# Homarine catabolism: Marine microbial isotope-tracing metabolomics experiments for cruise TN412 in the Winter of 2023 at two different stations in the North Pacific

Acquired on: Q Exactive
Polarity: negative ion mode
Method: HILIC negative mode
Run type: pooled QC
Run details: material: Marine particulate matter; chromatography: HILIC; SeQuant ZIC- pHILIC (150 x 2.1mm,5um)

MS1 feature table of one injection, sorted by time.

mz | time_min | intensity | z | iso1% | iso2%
432.816 | 0.25 | 1.0e5 | - | - | -
554.755 | 0.25 | 4.2e4 | - | - | -
281.249 | 0.25 | 3.9e4 | - | - | -
282.888 | 0.25 | 3.6e4 | - | - | -
97.983 | 0.27 | 5.1e4 | - | - | -
61.017 | 0.29 | 1.3e5 | - | - | -
161.957 | 0.29 | 8.0e4 | - | - | -
416.843 | 0.29 | 4.4e4 | - | - | -
61.008 | 0.29 | 3.6e4 | - | - | -
141.973 | 0.30 | 6.3e4 | - | - | -
112.985 | 0.30 | 3.9e4 | - | - | -
206.046 | 0.32 | 5.2e4 | - | - | -
148.112 | 0.32 | 4.0e4 | - | - | -
61.017 | 0.33 | 7.8e4 | - | - | -
61.027 | 0.33 | 6.6e4 | - | - | -
227.202 | 0.35 | 3.3e4 | - | - | -
91.029 | 0.36 | 1.4e5 | - | - | -
109.040 | 0.36 | 1.1e5 | - | - | -
113.060 | 0.36 | 3.4e4 | - | - | -
72.992 | 0.36 | 2.9e4 | - | - | -
119.001 | 0.38 | 7.5e4 | - | - | -
97.983 | 0.38 | 4.1e4 | - | - | -
61.005 | 0.39 | 5.7e4 | - | - | -
145.983 | 0.39 | 5.2e4 | - | - | -
239.113 | 0.39 | 3.6e4 | - | - | -
94.029 | 0.41 | 2.5e4 | - | - | -
283.630 | 0.43 | 4.1e4 | - | - | -
570.728 | 0.44 | 3.5e4 | - | - | -
124.001 | 0.44 | 3.5e4 | - | - | -
228.070 | 0.44 | 3.4e4 | - | - | -
161.944 | 0.46 | 4.4e4 | - | - | -
74.993 | 0.46 | 3.7e4 | - | - | -
61.115 | 0.48 | 1.8e5 | - | - | -
114.935 | 0.49 | 1.3e5 | - | - | -
133.032 | 0.49 | 2.7e4 | - | - | -
61.036 | 0.51 | 6.9e4 | - | - | -
61.027 | 0.51 | 6.7e4 | - | - | -
117.091 | 0.52 | 9.3e4 | - | - | -
145.970 | 0.54 | 2.6e4 | - | - | -
61.004 | 0.55 | 5.2e4 | - | - | -
157.011 | 0.55 | 4.2e4 | - | - | -
96.976 | 0.55 | 2.8e4 | - | - | -
114.935 | 0.57 | 1.1e5 | - | - | -
184.929 | 0.58 | 2.8e4 | - | - | -
281.249 | 0.61 | 2.4e4 | - | - | -
221.154 | 0.63 | 3.8e4 | - | - | -
82.960 | 0.63 | 3.6e4 | - | - | -
325.185 | 0.63 | 3.5e4 | - | - | -
140.939 | 0.63 | 3.3e4 | - | - | -
222.970 | 0.63 | 2.6e4 | - | - | -
238.128 | 0.64 | 4.9e4 | - | - | -
211.278 | 0.66 | 2.9e4 | - | - | -
107.049 | 0.67 | 3.8e4 | - | - | -
167.931 | 0.69 | 2.7e4 | - | - | -
227.202 | 0.71 | 3.0e4 | - | - | -
249.046 | 0.71 | 2.5e4 | - | - | -
215.010 | 0.72 | 3.0e4 | - | - | -
106.040 | 0.75 | 1.4e5 | - | - | -
109.040 | 0.75 | 3.5e4 | - | - | -
311.169 | 0.77 | 5.0e4 | - | - | -
112.984 | 0.77 | 3.3e4 | - | - | -
212.876 | 0.78 | 4.4e4 | - | - | -
96.008 | 0.78 | 4.1e4 | - | - | -
262.878 | 0.78 | 3.1e4 | - | - | -
61.036 | 0.80 | 7.0e4 | - | - | -
93.033 | 0.81 | 2.6e5 | - | - | -
114.935 | 0.83 | 1.1e5 | - | - | -
249.046 | 0.83 | 3.4e4 | - | - | -
100.039 | 0.83 | 3.3e4 | - | - | -
162.939 | 0.84 | 4.3e4 | - | - | -
327.986 | 0.86 | 2.3e4 | - | - | -
63.991 | 0.87 | 3.2e4 | - | - | -
134.894 | 0.89 | 4.3e4 | - | - | -
82.960 | 0.89 | 3.5e4 | - | - | -
111.019 | 0.90 | 3.9e4 | - | - | -
211.278 | 0.90 | 3.1e4 | - | - | -
215.010 | 0.92 | 3.9e4 | - | - | -
167.931 | 0.92 | 3.0e4 | - | - | -
212.016 | 0.94 | 4.0e4 | - | - | -
157.011 | 0.97 | 3.8e4 | - | - | -
74.992 | 0.97 | 3.5e4 | - | - | -
61.005 | 1.00 | 4.8e4 | - | - | -
214.082 | 1.06 | 1.3e5 | - | - | -
154.915 | 1.06 | 3.4e4 | - | - | -
61.027 | 1.07 | 6.8e4 | - | - | -
96.008 | 1.07 | 3.5e4 | - | - | -
416.843 | 1.09 | 2.6e4 | - | - | -
117.018 | 1.10 | 3.7e4 | - | - | -
325.185 | 1.10 | 3.4e4 | - | - | -
61.027 | 1.12 | 5.9e4 | - | - | -
100.985 | 1.14 | 2.5e5 | - | - | -
61.017 | 1.18 | 7.1e4 | - | - | -
61.005 | 1.20 | 5.8e4 | - | - | -
129.055 | 1.20 | 3.4e4 | - | - | -
239.060 | 1.21 | 5.2e4 | - | - | -
111.019 | 1.21 | 4.3e4 | - | - | -
212.019 | 1.23 | 4.4e4 | - | - | -
123.859 | 1.23 | 2.7e4 | - | - | -
61.027 | 1.26 | 6.6e4 | - | - | -
198.905 | 1.26 | 3.8e4 | - | - | -
123.813 | 1.26 | 3.0e4 | - | - | -
221.155 | 1.27 | 4.5e4 | - | - | -
479.071 | 1.27 | 3.0e4 | - | - | -
206.163 | 1.27 | 3.0e4 | - | - | -
87.008 | 1.29 | 3.5e4 | - | - | -
114.935 | 1.30 | 9.4e4 | - | - | -
82.960 | 1.32 | 3.7e4 | - | - | -
78.918 | 1.32 | 3.6e4 | - | - | -
61.037 | 1.32 | 3.3e4 | - | - | -
95.975 | 1.33 | 4.3e4 | - | - | -
71.013 | 1.33 | 4.3e4 | - | - | -
239.108 | 1.33 | 3.3e4 | - | - | -
265.149 | 1.33 | 3.0e4 | - | - | -
351.045 | 1.35 | 2.4e5 | 1 | 14 | -
101.980 | 1.35 | 2.9e4 | - | - | -
365.061 | 1.37 | 9.5e4 | - | - | -
429.074 | 1.37 | 5.4e4 | - | - | -
74.993 | 1.37 | 4.8e4 | - | - | -
445.212 | 1.37 | 4.3e4 | - | - | -
93.033 | 1.38 | 2.3e5 | - | - | -
379.077 | 1.38 | 3.6e4 | - | - | -
301.048 | 1.40 | 2.2e5 | - | - | -
315.064 | 1.40 | 1.4e5 | - | - | -
114.935 | 1.40 | 9.1e4 | - | - | -
61.017 | 1.41 | 1.2e5 | - | - | -
349.203 | 1.41 | 4.0e4 | - | - | -
371.078 | 1.43 | 4.1e4 | - | - | -
287.033 | 1.44 | 9.8e4 | - | - | -
387.170 | 1.46 | 8.7e4 | - | - | -
353.010 | 1.46 | 6.6e4 | - | - | -
239.129 | 1.46 | 6.4e4 | - | - | -
79.956 | 1.46 | 3.1e4 | - | - | -
123.858 | 1.46 | 2.9e4 | - | - | -
221.155 | 1.47 | 5.5e4 | - | - | -
163.061 | 1.47 | 4.1e4 | - | - | -
237.036 | 1.49 | 2.1e5 | - | - | -
309.171 | 1.49 | 1.5e5 | - | - | -
214.080 | 1.50 | 1.7e5 | - | - | -
61.027 | 1.50 | 6.7e4 | - | - | -
211.278 | 1.50 | 4.0e4 | - | - | -
96.976 | 1.52 | 4.2e4 | - | - | -
198.905 | 1.52 | 4.2e4 | - | - | -
141.001 | 1.54 | 1.1e5 | - | - | -
212.018 | 1.54 | 5.2e4 | - | - | -
313.182 | 1.54 | 4.1e4 | - | - | -
134.894 | 1.54 | 3.4e4 | - | - | -
101.023 | 1.54 | 3.3e4 | - | - | -
236.861 | 1.54 | 3.2e4 | - | - | -
61.036 | 1.55 | 1.1e5 | - | - | -
185.154 | 1.55 | 9.3e4 | - | - | -
283.630 | 1.55 | 4.5e4 | - | - | -
311.169 | 1.55 | 4.4e4 | - | - | -
61.010 | 1.55 | 4.3e4 | - | - | -
139.017 | 1.55 | 3.5e4 | - | - | -
197.154 | 1.55 | 3.1e4 | - | - | -
329.128 | 1.57 | 1.0e5 | - | - | -
114.935 | 1.57 | 7.7e4 | - | - | -
118.992 | 1.58 | 1.9e5 | - | - | -
283.638 | 1.58 | 4.7e4 | - | - | -
333.207 | 1.58 | 3.2e4 | - | - | -
96.008 | 1.58 | 2.9e4 | - | - | -
401.088 | 1.60 | 8.9e4 | - | - | -
227.092 | 1.60 | 6.0e4 | - | - | -
151.039 | 1.60 | 5.4e4 | - | - | -
331.192 | 1.60 | 3.2e4 | - | - | -
165.040 | 1.61 | 9.7e4 | - | - | -
111.019 | 1.61 | 4.0e4 | - | - | -
123.809 | 1.61 | 2.6e4 | - | - | -
61.003 | 1.63 | 1.5e5 | - | - | -
187.134 | 1.63 | 5.1e4 | - | - | -
288.998 | 1.65 | 7.4e4 | - | - | -
225.113 | 1.65 | 7.4e4 | - | - | -
148.112 | 1.65 | 5.9e4 | - | - | -
135.035 | 1.65 | 2.6e4 | - | - | -
173.005 | 1.66 | 8.9e4 | - | - | -
90.970 | 1.66 | 3.2e4 | - | - | -
222.970 | 1.66 | 3.1e4 | - | - | -
101.980 | 1.66 | 2.7e4 | - | - | -
112.985 | 1.68 | 3.0e4 | - | - | -
173.118 | 1.69 | 1.4e5 | - | - | -
89.042 | 1.69 | 1.4e5 | - | - | -
212.876 | 1.69 | 4.7e4 | - | - | -
211.134 | 1.69 | 4.2e4 | - | - | -
145.123 | 1.69 | 4.0e4 | - | - | -
133.032 | 1.69 | 3.0e4 | - | - | -
199.043 | 1.71 | 1.1e5 | - | - | -
114.935 | 1.71 | 8.4e4 | - | - | -
505.231 | 1.71 | 2.4e4 | - | - | -
83.024 | 1.72 | 2.1e5 | - | - | -
225.007 | 1.72 | 5.4e4 | - | - | -
191.107 | 1.72 | 2.8e4 | - | - | -
199.097 | 1.74 | 7.4e4 | - | - | -
313.145 | 1.74 | 5.6e4 | - | - | -
71.013 | 1.74 | 5.4e4 | - | - | -
325.185 | 1.74 | 2.6e4 | - | - | -
119.049 | 1.75 | 4.6e4 | - | - | -
459.188 | 1.75 | 4.1e4 | - | - | -
206.163 | 1.75 | 3.3e4 | - | - | -
276.854 | 1.75 | 2.3e4 | - | - | -
177.092 | 1.77 | 2.1e5 | 1 | 14 | -
